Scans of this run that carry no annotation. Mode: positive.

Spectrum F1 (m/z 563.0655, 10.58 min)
strong (>30%): 90.9041 122.9181 148.8911 334.6880 433.3451 474.9160 503.3161 505.0081 510.2600 545.2371

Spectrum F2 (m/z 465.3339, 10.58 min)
strong (>30%): 119.0950 120.1190 148.9400 150.0510 151.0390 362.0820 432.0720 447.2110
medium (5-30%): 133.1280 135.0710

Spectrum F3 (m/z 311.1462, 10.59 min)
strong (>30%): 221.0500 225.0120 239.0630
medium (5-30%): 57.0170 68.9930 73.0491 83.0891 91.0210 147.0300 209.1220

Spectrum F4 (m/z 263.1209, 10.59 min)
strong (>30%): 221.0040
medium (5-30%): 81.0441 123.1110 149.1020 163.0570 164.0180 165.0340 245.0790
weak (<5%): 147.0770 161.0210

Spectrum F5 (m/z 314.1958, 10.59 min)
strong (>30%): 81.0660 92.1090 148.9740 149.9971 225.0750
medium (5-30%): 56.9141 85.0100 99.0810 100.0050 123.1111

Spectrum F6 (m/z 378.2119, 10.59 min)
strong (>30%): 80.9480 123.0651 202.0761 203.0981 232.0441 250.2490 285.0460 318.9460 343.2720 361.0731

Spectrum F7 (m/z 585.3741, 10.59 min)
strong (>30%): 102.0271 130.0060 184.1450 216.2070 284.2780 285.1841
medium (5-30%): 84.0871 112.1151 124.0410 201.9780

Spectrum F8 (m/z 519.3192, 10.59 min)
strong (>30%): 123.1620 183.9750 202.1320 216.1980 284.2800 284.7220 391.7241 450.3351 485.2340
medium (5-30%): 378.8891

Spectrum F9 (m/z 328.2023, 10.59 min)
strong (>30%): 98.9610 123.1060 202.0571 221.0661 225.1480 239.0340
medium (5-30%): 80.9950 84.0830 85.0390 143.0910

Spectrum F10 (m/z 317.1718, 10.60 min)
strong (>30%): 81.0880 85.0600 102.1360 123.1080 144.9911 202.1420 215.9620 217.0681 271.2000 299.2230

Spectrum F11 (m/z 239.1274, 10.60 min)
strong (>30%): 44.9000 56.9911 72.9940 89.0501 91.1281 95.0530 104.9990 122.9921 221.1021
medium (5-30%): 178.9841

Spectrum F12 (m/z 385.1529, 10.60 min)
strong (>30%): 91.0371 123.0390 225.0360 225.9910 227.0610 241.0251 301.0991
medium (5-30%): 167.0050 223.0030 255.0770

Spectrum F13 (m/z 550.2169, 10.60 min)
strong (>30%): 221.0270 222.1760 223.0671 225.0290 226.9480 240.1040 241.0480 242.0700 301.1260 372.0070

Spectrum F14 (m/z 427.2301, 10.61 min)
strong (>30%): 203.0630
medium (5-30%): 56.9600 71.0510 121.1490 139.1181 185.1120
weak (<5%): 81.0551 97.0841 149.0771 202.1440

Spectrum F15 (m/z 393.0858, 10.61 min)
strong (>30%): 336.9920
medium (5-30%): 56.9880 82.9761 123.1021 202.0670 375.1341
weak (<5%): 149.0011 149.9440 150.9750 347.1600

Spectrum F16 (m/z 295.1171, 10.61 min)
strong (>30%): 225.0700 226.0320
medium (5-30%): 56.9841 73.0100 74.0210 87.0560 91.0691 92.0731 226.9980 278.2080

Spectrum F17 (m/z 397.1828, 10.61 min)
strong (>30%): 99.0640 123.1430 177.0861 208.9931 379.2780
medium (5-30%): 111.1321 120.9620 135.0190 226.9690 319.1760

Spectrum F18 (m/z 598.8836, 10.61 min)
strong (>30%): 101.9760 123.0931 143.0251 202.1320 227.2231 246.0240 328.0681 376.0860 476.8350 548.8030

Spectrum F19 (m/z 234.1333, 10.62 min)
strong (>30%): 111.0380 155.0361 173.0560 217.0941
medium (5-30%): 54.9070 83.0570 101.1070 129.0301 199.0700 216.0641

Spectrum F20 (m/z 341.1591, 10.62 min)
strong (>30%): 72.9811 91.0670 99.0370 176.9950
medium (5-30%): 54.9011 123.0930 133.1171 164.9711 323.1840 325.0670

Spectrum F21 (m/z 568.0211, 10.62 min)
strong (>30%): 123.0330 526.8820
medium (5-30%): 84.1050 285.1200 325.8071 326.2220 384.7290 411.9150 527.3950 533.1610

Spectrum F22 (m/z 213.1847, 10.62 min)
strong (>30%): 56.9450 68.9590 83.0530 93.0120 95.1020 97.1300 99.0281 131.0970 171.1070 194.9860

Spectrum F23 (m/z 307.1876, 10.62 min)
strong (>30%): 54.9720 56.8981 121.0470 123.1430 133.0560 134.9720 137.0921 149.0100 163.0270 271.2321

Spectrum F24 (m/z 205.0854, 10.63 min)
strong (>30%): 163.9200 164.9971
weak (<5%): 149.9440 163.0540 178.0160

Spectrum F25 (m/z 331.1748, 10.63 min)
strong (>30%): 98.9960
medium (5-30%): 54.9610 81.0460 91.0270 109.0490 123.1251 228.8400 229.2251 270.9451 313.1600

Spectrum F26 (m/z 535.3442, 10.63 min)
strong (>30%): 61.9710 123.0490 225.0500 325.8500 440.0291 517.9960
medium (5-30%): 73.0000 223.0200 238.9230 284.1841

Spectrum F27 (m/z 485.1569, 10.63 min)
strong (>30%): 102.1291 123.1220 184.0780 202.0700 284.1720 285.1801 302.1651 468.0840
medium (5-30%): 385.3160 429.0800

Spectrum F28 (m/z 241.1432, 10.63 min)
strong (>30%): 54.9700 56.9950 68.9491 82.9780 95.0230 105.0060 109.0550 121.0570 185.0480 223.1470

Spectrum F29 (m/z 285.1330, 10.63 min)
strong (>30%): 57.0030 84.0451 88.1070 99.0840 123.0700 141.9660 143.1090 144.1840 159.8900 202.0420

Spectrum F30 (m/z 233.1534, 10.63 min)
strong (>30%): 56.9271 58.9491 69.0130 84.9900 120.9641 173.0150 177.0720 187.0380 205.0771 215.1830

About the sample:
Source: Homo sapiens
MS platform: Orbitrap Eclipse
This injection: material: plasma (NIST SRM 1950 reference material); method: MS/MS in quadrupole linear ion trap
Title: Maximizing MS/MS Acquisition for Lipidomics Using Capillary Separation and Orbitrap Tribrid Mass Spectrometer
